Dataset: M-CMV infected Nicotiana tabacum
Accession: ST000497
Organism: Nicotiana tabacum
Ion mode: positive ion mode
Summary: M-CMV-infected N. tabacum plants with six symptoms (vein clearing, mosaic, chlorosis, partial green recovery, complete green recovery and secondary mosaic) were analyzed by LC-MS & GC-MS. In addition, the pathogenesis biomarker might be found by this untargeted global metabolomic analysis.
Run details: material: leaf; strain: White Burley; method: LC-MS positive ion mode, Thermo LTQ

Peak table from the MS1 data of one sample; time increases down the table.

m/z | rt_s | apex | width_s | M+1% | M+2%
216.1 | 180 | 2.9e4 | 3 | - | -
521.3 | 180 | 2.9e4 | 3 | - | -
469.3 | 180 | 8.9e4 | 2 | 30 | -
580.4 | 180 | 5.2e4 | 4 | 40 | -
631.9 | 180 | 2.9e4 | 3 | - | -
346.2 | 180 | 2.2e4 | 2 | - | -
630.3 | 180 | 2.1e4 | 3 | 36 | -
464.2 | 181 | 7.5e4 | 3 | 30 | -
404.0 | 181 | 7.2e4 | 3 | - | -
409.4 | 181 | 6.7e4 | 2 | 26 | -
188.1 | 181 | 2.9e4 | 5 | - | -
762.5 | 181 | 2.9e4 | 5 | 47 | -
324.2 | 181 | 2.3e4 | 4 | - | -
314.0 | 181 | 2.0e4 | 4 | - | -
219.1 | 182 | 8.0e4 | 2 | - | -
415.3 | 182 | 3.6e4 | 3 | - | -
220.1 | 182 | 2.9e4 | 2 | - | -
500.4 | 182 | 2.0e4 | 6 | - | -
503.4 | 182 | 1.9e4 | 4 | - | -
416.2 | 182 | 1.9e4 | 2 | - | -
447.5 | 182 | 1.7e4 | 2 | - | -
604.7 | 182 | 1.7e4 | 3 | - | -
483.8 | 182 | 1.7e4 | 5 | - | -
218.1 | 182 | 7.1e4 | 2 | - | -
519.2 | 182 | 6.8e4 | 2 | 29 | -
142.1 | 182 | 4.9e4 | 2 | - | -
553.3 | 182 | 4.0e4 | 2 | - | -
714.5 | 182 | 3.3e4 | 2 | 44 | -
559.4 | 182 | 3.2e4 | 2 | - | -
215.1 | 182 | 3.2e4 | 3 | - | -
413.3 | 182 | 3.0e4 | 3 | - | -
212.2 | 182 | 3.0e4 | 3 | - | -
536.2 | 182 | 2.6e4 | 6 | - | -
330.2 | 182 | 2.0e4 | 2 | - | -
537.1 | 182 | 1.9e4 | 3 | - | -
312.3 | 182 | 1.8e4 | 3 | - | -
569.5 | 182 | 1.8e4 | 2 | - | -
329.4 | 182 | 1.7e4 | 2 | - | -
554.2 | 182 | 4.0e4 | 2 | - | -
606.0 | 182 | 3.2e4 | 2 | - | -
